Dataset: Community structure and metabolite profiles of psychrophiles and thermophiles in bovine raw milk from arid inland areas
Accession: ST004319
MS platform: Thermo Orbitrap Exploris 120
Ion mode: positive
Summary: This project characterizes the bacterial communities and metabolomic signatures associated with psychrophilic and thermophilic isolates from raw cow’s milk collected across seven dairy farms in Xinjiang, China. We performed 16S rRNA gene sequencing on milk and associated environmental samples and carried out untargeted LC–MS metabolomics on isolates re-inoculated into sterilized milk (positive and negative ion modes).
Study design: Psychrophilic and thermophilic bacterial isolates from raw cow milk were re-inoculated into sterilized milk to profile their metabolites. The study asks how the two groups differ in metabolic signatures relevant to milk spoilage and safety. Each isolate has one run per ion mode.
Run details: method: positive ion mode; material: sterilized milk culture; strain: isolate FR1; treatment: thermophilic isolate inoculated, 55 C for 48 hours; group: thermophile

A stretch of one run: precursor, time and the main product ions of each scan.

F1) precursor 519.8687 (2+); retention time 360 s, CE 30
Strong (above 33% of base peak) | 378.7830 / 400.7987 / 519.8697
Medium (8-33%) | 299.0633 / 356.7699 / 379.2880 / 401.2982 / 422.8111 / 423.3131 / 444.8250 / 481.2638 / 558.4701 / 690.5563 / 1016.7469

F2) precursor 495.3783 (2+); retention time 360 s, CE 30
Strong (above 33% of base peak) | 133.0863 / 514.4476 / 558.4750 / 602.5021 / 752.5883 / 796.6176 / 797.6213 / 840.6431 / 841.6508 / 884.6719
Medium (8-33%) | 298.3114 / 470.4217 / 646.5269 / 753.5969

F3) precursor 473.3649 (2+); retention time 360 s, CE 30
Strong (above 33% of base peak) | 361.1954 / 470.4238 / 514.4485 / 708.5660 / 752.5894 / 753.5955 / 796.6158 / 797.6191 / 840.6467
Medium (8-33%) | 133.0867 / 558.4685 / 602.5079 / 664.5369 / 709.5734

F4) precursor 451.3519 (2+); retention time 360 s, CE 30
Strong (above 33% of base peak) | 133.0866 / 470.4222 / 664.5369 / 708.5637 / 709.5659 / 752.5885 / 753.5904 / 771.4723
Medium (8-33%) | 338.3431 / 382.3693 / 620.5094 / 665.5424 / 669.4099 / 796.6170

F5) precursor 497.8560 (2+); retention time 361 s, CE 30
Strong (above 33% of base peak) | 378.7843 / 400.7982 / 422.8105 / 497.8568
Medium (8-33%) | 356.7708 / 357.2722 / 379.2852 / 401.2988 / 423.3109 / 481.2652 / 690.5528 / 734.5817 / 972.7171 / 973.7238

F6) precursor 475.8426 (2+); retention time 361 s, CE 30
Strong (above 33% of base peak) | 378.7838 / 400.7985 / 475.8427
Medium (8-33%) | 356.7723 / 357.2726 / 379.2868 / 401.2996 / 470.4232 / 558.4733 / 657.3707 / 690.5539 / 734.5820 / 928.6985 / 929.6898

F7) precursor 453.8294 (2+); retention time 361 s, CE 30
Strong (above 33% of base peak) | 356.7717 / 378.7853 / 453.8297
Medium (8-33%) | 187.0374 / 294.3167 / 379.2861 / 437.2376 / 470.4240 / 514.4476 / 613.3439 / 690.5549 / 734.5746 / 884.6748 / 885.6639

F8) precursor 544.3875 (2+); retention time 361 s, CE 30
Strong (above 33% of base peak) | 133.0862 / 145.1234 / 177.1131
Medium (8-33%) | 159.1380 / 189.1498 / 203.1664 / 238.3307 / 532.9235 / 610.8323

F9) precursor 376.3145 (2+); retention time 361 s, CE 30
Strong (above 33% of base peak) | 102.0916 / 123.1172 / 302.1972 / 311.2953 / 368.3535
Medium (8-33%) | 81.0701 / 312.2984 / 369.3559 / 568.4595
Weak (below 8%) | 84.0808 / 303.2021 / 376.3167 / 441.3333 / 569.4631

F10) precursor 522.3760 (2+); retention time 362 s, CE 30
Strong (above 33% of base peak) | 133.0866 / 145.1233 / 177.1131 / 184.0739
Medium (8-33%) | 117.0920 / 129.0917 / 187.7477 / 191.1280 / 218.1337 / 357.1475 / 908.8101

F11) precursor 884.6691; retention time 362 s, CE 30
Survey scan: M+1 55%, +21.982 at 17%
Strong (above 33% of base peak) | 546.2228 / 547.2343 / 558.4742 / 646.5267 / 884.6698
Medium (8-33%) | 470.4241 / 514.4485 / 545.2202 / 573.2159 / 574.2183 / 602.5001 / 606.2453 / 607.2562 / 690.5535

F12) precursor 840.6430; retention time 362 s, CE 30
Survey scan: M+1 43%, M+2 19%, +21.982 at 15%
Strong (above 33% of base peak) | 840.6437
Medium (8-33%) | 184.0738 / 294.3168 / 470.4219 / 514.4482 / 558.4745 / 602.5010 / 646.5251 / 690.5535
Weak (below 8%) | 471.4230 / 515.4529 / 559.4800 / 603.5048 / 647.5286

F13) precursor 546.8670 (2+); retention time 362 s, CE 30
Strong (above 33% of base peak) | 133.0867 / 145.1234 / 528.4796 / 771.4714 / 815.4966 / 829.5226 / 873.5429 / 917.5687 / 918.5730 / 961.5993 / 962.6145
Medium (8-33%) | 119.1653 / 137.7107 / 173.1345

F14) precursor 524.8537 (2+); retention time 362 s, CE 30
Strong (above 33% of base peak) | 133.0867 / 145.1232 / 184.0739 / 683.4172 / 741.4624 / 785.4947 / 829.5164 / 873.5428
Medium (8-33%) | 145.6730 / 341.3040 / 639.3949 / 697.4363 / 727.4491 / 830.5216

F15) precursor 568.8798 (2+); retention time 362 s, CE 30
Strong (above 33% of base peak) | 133.0869 / 136.7476 / 264.0453 / 815.5060 / 859.5280 / 889.8156 / 903.5585 / 955.5823 / 961.6039 / 1005.6053

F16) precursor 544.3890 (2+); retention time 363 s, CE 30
Strong (above 33% of base peak) | 133.0866 / 145.1232 / 177.1126
Medium (8-33%) | 127.2365 / 147.1026 / 159.1384 / 184.0753 / 189.1494 / 191.1293 / 213.4427 / 218.3182 / 287.1204 / 480.1253 / 856.0085

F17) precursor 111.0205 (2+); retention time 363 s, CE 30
Strong (above 33% of base peak) | 87.0043 / 88.0045 / 88.5034 / 89.5070 / 91.0061 / 98.5124 / 99.5126 / 100.0115 / 111.0206
Medium (8-33%) | 77.9990 / 79.4981 / 90.5072 / 100.5101 / 113.9640

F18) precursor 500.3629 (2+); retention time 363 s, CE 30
Strong (above 33% of base peak) | 133.0865 / 145.1232 / 147.1025 / 189.1502
Medium (8-33%) | 173.5209 / 191.1294

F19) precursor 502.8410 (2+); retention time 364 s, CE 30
Strong (above 33% of base peak) | 132.1027 / 133.0869 / 145.1231 / 299.0630 / 310.3120 / 639.3937 / 683.4241 / 697.4362 / 741.4604 / 785.4914 / 786.4891 / 829.5185
Medium (8-33%) | 361.2752 / 595.3686

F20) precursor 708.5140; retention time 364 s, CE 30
Strong (above 33% of base peak) | 294.3163 / 495.2670 / 551.3298
Medium (8-33%) | 295.3189 / 439.2045 / 470.4206 / 496.2711 / 514.4462 / 552.3357 / 558.4739 / 607.3934
Weak (below 8%) | 338.3430 / 471.4267 / 608.3967

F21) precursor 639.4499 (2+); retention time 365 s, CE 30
Strong (above 33% of base peak) | 133.0864 / 145.1222 / 177.1132 / 282.2789 / 622.6191
Medium (8-33%) | 184.0219 / 244.6999 / 300.2876 / 365.4419

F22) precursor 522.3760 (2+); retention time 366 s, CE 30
Strong (above 33% of base peak) | 133.0864
Medium (8-33%) | 126.0004 / 145.1234 / 147.1025 / 159.1382 / 177.1117 / 184.0742 / 257.1360 / 395.7121 / 702.5918

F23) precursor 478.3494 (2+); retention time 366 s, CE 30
Strong (above 33% of base peak) | 101.0964 / 133.0861 / 145.1225 / 177.1124 / 337.2752
Medium (8-33%) | 103.0755 / 103.7726 / 117.0916 / 142.1232 / 147.1028 / 165.8539 / 189.1500 / 338.2758 / 714.6793

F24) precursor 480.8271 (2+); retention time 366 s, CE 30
Strong (above 33% of base peak) | 133.0870 / 145.1234 / 639.3993 / 653.4090 / 683.4263 / 697.4362 / 741.4625 / 742.4652 / 785.4886 / 786.5024 / 829.5284
Medium (8-33%) | 189.1508 / 595.3714 / 609.3854

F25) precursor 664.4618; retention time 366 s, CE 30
Strong (above 33% of base peak) | 294.3163 / 439.2045 / 495.2674 / 496.2708
Medium (8-33%) | 383.1416 / 440.2078 / 497.2750 / 551.3305 / 552.3331
Weak (below 8%) | 89.0592 / 262.2544 / 295.3204 / 384.1460 / 553.3404

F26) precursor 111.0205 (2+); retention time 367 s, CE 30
Strong (above 33% of base peak) | 87.0043 / 88.0045 / 88.5034 / 89.5070 / 91.0061 / 98.5123 / 99.5125 / 100.0114 / 111.0206
Medium (8-33%) | 77.9990 / 79.4981 / 90.5071 / 100.5101 / 113.9640

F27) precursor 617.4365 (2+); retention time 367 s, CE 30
Strong (above 33% of base peak) | 133.0860 / 137.0600 / 145.1233
Medium (8-33%) | 147.1022 / 158.0789 / 177.1136 / 189.1500 / 191.1295

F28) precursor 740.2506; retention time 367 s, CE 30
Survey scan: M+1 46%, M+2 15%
Strong (above 33% of base peak) | 91.0545 / 309.0768
Medium (8-33%) | 291.0660 / 306.2788 / 310.0800 / 321.0786 / 399.1246
Weak (below 8%) | 81.0696 / 89.0603 / 292.0713 / 308.0712 / 309.1238 / 400.1264 / 461.2047

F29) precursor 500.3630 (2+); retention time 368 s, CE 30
Strong (above 33% of base peak) | 133.0863 / 159.1387
Medium (8-33%) | 107.7475 / 107.7582 / 117.6786 / 145.1228 / 147.1021 / 165.9329 / 177.1139 / 191.1291 / 226.9341 / 271.6063 / 739.4721

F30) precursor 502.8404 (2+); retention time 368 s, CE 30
Strong (above 33% of base peak) | 159.1393 / 264.2675 / 310.3103 / 727.4460 / 771.4772 / 829.5145 / 873.5347
Medium (8-33%) | 133.0857 / 194.1390 / 299.0634 / 625.3843 / 669.4125 / 772.4778 / 874.5581
